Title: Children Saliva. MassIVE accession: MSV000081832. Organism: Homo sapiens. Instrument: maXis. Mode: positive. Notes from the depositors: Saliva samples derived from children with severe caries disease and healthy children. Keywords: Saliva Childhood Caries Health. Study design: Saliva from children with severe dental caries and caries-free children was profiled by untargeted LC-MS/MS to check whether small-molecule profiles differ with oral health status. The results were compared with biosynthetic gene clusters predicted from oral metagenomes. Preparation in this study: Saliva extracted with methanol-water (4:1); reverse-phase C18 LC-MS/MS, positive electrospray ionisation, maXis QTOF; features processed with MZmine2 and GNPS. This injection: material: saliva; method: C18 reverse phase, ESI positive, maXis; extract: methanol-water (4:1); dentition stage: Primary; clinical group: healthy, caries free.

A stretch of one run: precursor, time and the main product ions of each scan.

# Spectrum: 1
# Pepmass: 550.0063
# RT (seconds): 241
M/Z | RelativeIntensity
526.990 | 100
453.336 | 45
488.971 | 43
167.047 | 32
97.061 | 31
225.928 | 29
538.496 | 27
473.251 | 26
320.919 | 26
486.989 | 24
440.984 | 22
443.044 | 22
514.148 | 21
383.911 | 21
412.774 | 19
484.979 | 19
451.961 | 14
534.860 | 14
//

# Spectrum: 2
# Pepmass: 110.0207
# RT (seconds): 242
M/Z | RelativeIntensity
98.511 | 100
89.508 | 32
87.611 | 4
//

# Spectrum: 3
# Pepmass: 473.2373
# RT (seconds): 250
M/Z | RelativeIntensity
256.043 | 100
471.346 | 92
268.872 | 90
323.071 | 79
285.186 | 73
273.108 | 71
331.199 | 70
457.268 | 69
471.244 | 61
255.137 | 60
275.087 | 59
349.153 | 57
374.912 | 55
434.811 | 49
382.196 | 48
393.220 | 39
254.868 | 23
403.431 | 22
//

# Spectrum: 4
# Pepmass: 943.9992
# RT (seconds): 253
M/Z | RelativeIntensity
943.994 | 100
645.946 | 19
553.213 | 14
862.749 | 14
442.929 | 13
804.749 | 13
435.118 | 12
369.192 | 11
646.936 | 11
478.662 | 11
776.844 | 11
810.624 | 10
658.034 | 10
455.931 | 10
436.169 | 9
669.653 | 8
902.232 | 6
889.263 | 5
//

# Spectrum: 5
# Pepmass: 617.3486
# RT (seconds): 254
M/Z | RelativeIntensity
585.320 | 100
195.099 | 86
207.098 | 63
359.205 | 45
283.146 | 40
177.091 | 25
586.325 | 22
271.153 | 21
165.088 | 19
284.155 | 12
553.285 | 11
269.135 | 11
554.299 | 9
197.110 | 9
360.209 | 8
563.339 | 8
587.331 | 7
533.095 | 7
//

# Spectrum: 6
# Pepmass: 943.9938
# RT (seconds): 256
M/Z | RelativeIntensity
943.991 | 100
195.089 | 28
652.658 | 28
691.122 | 27
241.051 | 27
228.120 | 26
808.806 | 25
756.979 | 24
901.119 | 24
658.856 | 22
435.135 | 22
852.961 | 20
342.015 | 19
389.903 | 18
490.918 | 17
436.969 | 11
564.624 | 11
887.742 | 8
//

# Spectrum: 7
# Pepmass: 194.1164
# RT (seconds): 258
M/Z | RelativeIntensity
194.113 | 100
175.945 | 24
109.017 | 19
170.978 | 17
151.087 | 13
177.124 | 5
//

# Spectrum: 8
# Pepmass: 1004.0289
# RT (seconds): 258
M/Z | RelativeIntensity
943.972 | 100
944.997 | 74
372.822 | 20
945.995 | 18
944.913 | 18
208.096 | 17
944.046 | 17
924.955 | 16
409.215 | 13
702.967 | 12
929.805 | 12
338.887 | 12
362.843 | 12
598.229 | 11
982.903 | 11
377.136 | 11
875.721 | 11
697.726 | 10
//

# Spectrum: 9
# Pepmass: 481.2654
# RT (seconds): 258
M/Z | RelativeIntensity
359.209 | 100
283.150 | 70
207.100 | 50
208.110 | 24
313.178 | 24
360.204 | 22
360.963 | 21
336.951 | 17
418.834 | 15
253.135 | 15
177.082 | 14
406.871 | 14
383.149 | 12
353.007 | 12
346.874 | 12
419.253 | 11
264.087 | 10
422.391 | 10
//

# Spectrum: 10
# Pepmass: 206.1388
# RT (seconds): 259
M/Z | RelativeIntensity
206.141 | 100
170.122 | 15
188.128 | 13
189.127 | 9
//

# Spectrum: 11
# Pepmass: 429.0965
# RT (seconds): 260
M/Z | RelativeIntensity
429.093 | 100
167.017 | 43
226.050 | 10
427.230 | 9
103.050 | 9
212.061 | 9
238.259 | 9
370.685 | 8
304.925 | 8
301.143 | 7
303.134 | 7
329.072 | 6
185.023 | 6
393.120 | 6
257.020 | 6
194.124 | 5
181.119 | 5
378.918 | 5
//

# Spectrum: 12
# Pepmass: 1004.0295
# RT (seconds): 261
M/Z | RelativeIntensity
943.991 | 100
945.002 | 17
944.062 | 16
926.878 | 13
228.118 | 10
366.778 | 9
842.773 | 8
918.003 | 8
769.188 | 7
614.504 | 7
561.028 | 6
946.709 | 6
376.300 | 5
683.725 | 5
505.685 | 5
594.004 | 5
//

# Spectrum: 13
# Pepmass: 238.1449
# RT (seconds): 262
M/Z | RelativeIntensity
178.122 | 100
238.147 | 56
198.952 | 10
151.037 | 9
//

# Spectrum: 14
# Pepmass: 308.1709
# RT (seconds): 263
M/Z | RelativeIntensity
177.092 | 100
207.099 | 68
241.117 | 43
267.088 | 37
248.149 | 37
236.120 | 33
180.069 | 32
290.204 | 28
242.894 | 26
267.838 | 25
168.868 | 23
255.023 | 22
201.078 | 19
284.905 | 15
195.094 | 6
//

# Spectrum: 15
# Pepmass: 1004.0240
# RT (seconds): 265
M/Z | RelativeIntensity
943.992 | 100
277.137 | 18
534.806 | 16
717.752 | 12
444.719 | 12
945.989 | 11
924.013 | 11
196.092 | 11
943.906 | 10
298.852 | 10
691.067 | 9
425.898 | 9
448.964 | 9
590.808 | 9
623.034 | 9
944.903 | 8
632.993 | 8
465.008 | 7
//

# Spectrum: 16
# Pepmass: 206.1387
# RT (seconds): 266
M/Z | RelativeIntensity
206.136 | 100
158.996 | 16
166.962 | 16
125.987 | 13
148.093 | 13
//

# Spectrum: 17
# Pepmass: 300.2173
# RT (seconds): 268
M/Z | RelativeIntensity
258.253 | 100
99.985 | 93
300.217 | 93
134.929 | 92
283.258 | 89
95.087 | 83
195.070 | 77
281.209 | 77
225.112 | 68
190.989 | 65
220.911 | 65
262.952 | 61
284.127 | 61
205.061 | 53
183.028 | 41
275.246 | 41
//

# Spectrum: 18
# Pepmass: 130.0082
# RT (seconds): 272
M/Z | RelativeIntensity
130.007 | 100
86.020 | 26
89.507 | 20
//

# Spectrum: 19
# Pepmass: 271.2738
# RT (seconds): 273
M/Z | RelativeIntensity
240.232 | 100
271.278 | 87
229.211 | 40
248.138 | 28
241.133 | 26
112.122 | 25
255.252 | 24
230.099 | 22
254.239 | 20
145.970 | 19
212.089 | 19
144.070 | 17
175.140 | 16
226.153 | 15
255.158 | 10
255.216 | 5
//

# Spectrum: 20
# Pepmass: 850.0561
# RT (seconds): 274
M/Z | RelativeIntensity
807.997 | 100
385.973 | 36
464.760 | 35
257.087 | 34
490.732 | 33
767.153 | 31
323.181 | 30
226.957 | 28
809.027 | 27
371.939 | 26
588.944 | 26
354.946 | 24
271.962 | 21
421.148 | 20
302.077 | 19
447.208 | 19
811.023 | 19
698.107 | 18
//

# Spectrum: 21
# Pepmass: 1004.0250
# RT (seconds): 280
M/Z | RelativeIntensity
943.978 | 100
463.687 | 23
941.724 | 22
726.816 | 20
834.980 | 19
945.006 | 19
809.269 | 19
481.878 | 18
857.086 | 16
822.862 | 16
647.853 | 15
127.017 | 15
750.884 | 14
754.102 | 14
944.069 | 14
212.962 | 14
650.003 | 13
905.426 | 13
//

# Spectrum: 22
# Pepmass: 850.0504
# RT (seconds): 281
M/Z | RelativeIntensity
808.007 | 100
850.055 | 41
431.949 | 36
809.017 | 35
698.313 | 33
738.703 | 30
813.406 | 30
580.993 | 30
768.737 | 27
461.963 | 26
673.336 | 26
256.998 | 24
795.783 | 24
676.004 | 23
808.329 | 22
228.112 | 21
628.923 | 20
324.917 | 20
//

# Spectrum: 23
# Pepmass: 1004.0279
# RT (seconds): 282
M/Z | RelativeIntensity
943.993 | 100
553.137 | 25
430.235 | 24
366.718 | 23
912.164 | 20
498.890 | 19
908.917 | 17
985.986 | 17
811.709 | 17
929.058 | 16
636.758 | 15
935.953 | 15
479.163 | 15
352.074 | 14
885.642 | 12
906.941 | 12
653.840 | 10
945.991 | 10
//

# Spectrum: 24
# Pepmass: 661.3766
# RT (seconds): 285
M/Z | RelativeIntensity
629.346 | 100
283.156 | 94
207.100 | 79
163.076 | 62
208.102 | 51
239.122 | 48
253.141 | 47
177.090 | 44
597.339 | 38
315.178 | 36
359.208 | 30
316.177 | 25
301.884 | 23
409.154 | 22
210.113 | 21
339.057 | 20
623.071 | 19
179.103 | 18
//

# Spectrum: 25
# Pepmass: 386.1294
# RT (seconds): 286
M/Z | RelativeIntensity
229.111 | 100
282.961 | 81
187.093 | 66
345.976 | 62
231.131 | 57
343.272 | 53
215.143 | 52
338.156 | 52
261.247 | 51
165.057 | 49
360.430 | 49
295.233 | 42
296.010 | 33
322.894 | 27
265.921 | 25
353.229 | 22
270.951 | 14
280.114 | 13
//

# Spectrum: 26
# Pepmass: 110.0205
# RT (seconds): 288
M/Z | RelativeIntensity
87.003 | 100
108.014 | 50
85.948 | 38
110.021 | 35
78.053 | 8
//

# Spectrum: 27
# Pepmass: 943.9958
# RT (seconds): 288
M/Z | RelativeIntensity
943.988 | 100
350.177 | 13
583.086 | 13
321.251 | 9
573.919 | 9
743.077 | 8
780.265 | 8
204.037 | 8
573.870 | 8
919.339 | 8
398.237 | 7
834.882 | 7
783.807 | 6
899.066 | 6
843.323 | 6
764.956 | 6
772.585 | 5
797.448 | 3
//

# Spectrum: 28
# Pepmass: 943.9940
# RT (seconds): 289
M/Z | RelativeIntensity
943.984 | 100
630.864 | 21
866.705 | 21
422.028 | 19
869.934 | 19
481.279 | 16
226.106 | 13
783.734 | 13
809.739 | 11
782.130 | 9
851.437 | 8
634.024 | 7
808.656 | 6
228.214 | 5
850.058 | 5
228.160 | 3
//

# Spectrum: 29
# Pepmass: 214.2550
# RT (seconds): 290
M/Z | RelativeIntensity
211.130 | 100
149.129 | 87
131.947 | 80
130.161 | 74
195.172 | 70
156.140 | 65
143.050 | 17
//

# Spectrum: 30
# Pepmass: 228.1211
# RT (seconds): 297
M/Z | RelativeIntensity
228.117 | 100
187.043 | 53
208.105 | 47
217.115 | 41
204.972 | 31
167.072 | 28
137.095 | 28
208.146 | 16
217.810 | 6
194.968 | 5
//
